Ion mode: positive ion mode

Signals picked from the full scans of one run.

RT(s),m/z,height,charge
353,126.964,1.5e1,-
353,171.145,1.1e1,-
353,109.513,9.6e0,-
353,177.059,7.1e0,-
354,128.030,1.3e1,-
354,161.970,1.1e1,-
354,110.954,8.5e0,-
355,147.930,8.2e0,-
355,171.151,8.0e0,-
356,265.867,1.5e1,-
356,108.517,1.4e1,-
356,189.926,1.1e1,-
357,243.880,2.3e1,-
357,158.003,1.7e1,-
357,179.992,7.1e0,-
358,304.857,1.6e1,-
358,293.875,7.5e0,-
358,1236.770,7.3e0,-
358,289.845,6.5e0,-
359,185.981,1.8e1,-
359,155.001,1.4e1,-
359,183.925,1.0e1,-
360,159.969,1.6e1,-
360,103.959,7.1e0,-
361,109.511,1.2e1,-
361,263.892,7.9e0,-
361,101.072,6.3e0,-
362,158.006,1.8e1,-
362,313.908,1.4e1,-
362,153.126,1.2e1,-
362,149.982,5.8e0,-
364,252.109,2.3e1,-
364,111.519,1.9e1,-
364,102.505,1.9e1,-
364,183.920,1.4e1,-
364,189.927,9.1e0,-
365,163.964,8.1e0,-
366,243.887,2.2e1,-
366,208.942,8.1e0,-
366,299.070,4.1e0,-
